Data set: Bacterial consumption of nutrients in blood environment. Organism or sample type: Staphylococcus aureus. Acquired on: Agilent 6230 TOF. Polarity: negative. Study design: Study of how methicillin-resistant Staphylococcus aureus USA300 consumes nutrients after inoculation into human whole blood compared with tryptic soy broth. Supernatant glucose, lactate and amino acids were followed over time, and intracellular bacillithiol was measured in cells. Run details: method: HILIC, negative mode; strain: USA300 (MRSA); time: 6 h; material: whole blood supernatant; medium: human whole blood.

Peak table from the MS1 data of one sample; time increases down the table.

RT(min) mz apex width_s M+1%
1.76 568.166 7.7e3 16 -
1.78 501.146 3.4e4 10 -
1.78 525.179 2.7e4 4 -
1.78 110.990 2.6e4 8 -
1.78 454.112 2.5e4 9 -
1.78 549.236 1.8e4 21 51
1.78 509.219 1.7e4 8 -
1.78 103.003 1.5e4 6 -
1.78 392.086 1.4e4 4 -
1.78 771.501 1.4e4 9 -
1.78 88.987 1.3e4 5 -
1.78 117.018 1.3e4 6 -
1.78 475.107 1.3e4 9 -
1.78 78.918 1.3e4 6 -
1.78 210.031 1.2e4 6 -
1.78 389.074 1.1e4 16 -
1.78 80.917 1.0e4 6 -
1.78 406.075 9.4e3 6 -
1.78 499.152 9.4e3 7 -
1.78 180.838 9.3e3 4 -
1.78 283.131 9.2e3 5 -
1.78 568.264 9.1e3 8 -
1.78 567.101 8.3e3 14 -
1.80 524.107 3.5e4 10 -
1.80 451.184 3.2e4 14 -
1.80 872.306 3.0e4 13 48
1.80 110.979 3.0e4 34 -
1.80 229.080 3.0e4 7 -
1.80 174.947 2.4e4 8 -
1.80 274.919 2.2e4 8 -
1.80 246.995 2.1e4 8 -
1.80 316.891 2.1e4 8 -
1.80 378.854 2.0e4 8 -
1.80 182.038 2.0e4 6 -
1.80 371.986 1.7e4 5 -
1.80 292.076 1.6e4 4 -
1.80 308.015 1.6e4 11 -
1.80 171.001 1.6e4 13 -
1.80 129.019 1.6e4 10 -
1.80 515.180 1.5e4 14 -
1.80 298.885 1.5e4 6 -
1.80 396.852 1.5e4 8 -
1.80 378.909 1.2e4 11 -
1.80 272.990 1.2e4 9 -
1.80 252.922 1.2e4 8 -
1.80 971.364 1.2e4 5 -
1.80 545.132 1.1e4 11 -
1.80 457.121 9.8e3 4 -
1.80 373.981 9.7e3 5 -
1.80 643.105 9.7e3 11 -
1.80 171.061 9.5e3 51 -
1.80 436.153 7.6e3 5 -
1.80 468.149 7.5e3 9 -
1.81 348.949 3.4e4 10 -
1.81 354.886 3.3e4 8 -
1.81 590.100 2.4e4 6 -
1.81 589.017 2.4e4 8 -
1.81 407.135 2.3e4 18 -
1.81 550.084 2.1e4 18 -
1.81 283.034 2.0e4 9 -
1.81 700.173 1.9e4 13 -
1.81 610.995 1.9e4 6 -
1.81 456.104 1.6e4 11 -
1.81 451.949 1.4e4 6 -
1.81 394.853 1.3e4 7 -
1.81 479.021 1.2e4 5 -
1.81 765.370 1.2e4 19 -
1.81 852.293 1.1e4 8 -
1.81 688.077 1.1e4 6 -
1.81 531.915 1.0e4 5 -
1.81 779.386 9.4e3 12 -
1.81 751.355 9.2e3 21 -
1.81 182.996 8.1e3 7 -
1.81 198.898 7.6e3 16 -
1.83 553.181 2.1e4 22 -
1.83 583.200 1.2e4 24 -
1.83 510.090 8.5e3 6 -
1.85 721.321 3.2e4 16 40
1.85 635.170 1.7e4 25 -
1.85 868.162 1.1e4 14 -
1.85 458.824 7.0e3 4 -
1.86 749.350 2.7e4 16 45
1.86 146.952 8.3e3 4 -
1.88 611.879 2.3e4 14 -
1.88 707.305 1.5e4 13 48
1.90 115.919 3.5e4 9 -
1.90 1017.970 3.0e4 12 26
1.90 1115.949 1.7e4 9 -
1.90 733.147 1.4e4 23 -
1.90 284.986 1.4e4 11 -
1.90 747.127 9.1e3 8 -
1.90 496.863 7.5e3 7 -
1.90 84.975 6.3e3 4 -
1.90 1085.025 6.0e3 5 -
1.91 769.109 3.5e4 10 -
1.91 521.136 2.6e4 10 -
1.91 363.122 2.5e4 25 -
1.91 867.086 2.4e4 11 -
1.91 210.912 1.9e4 6 -
1.91 671.135 9.8e3 11 -
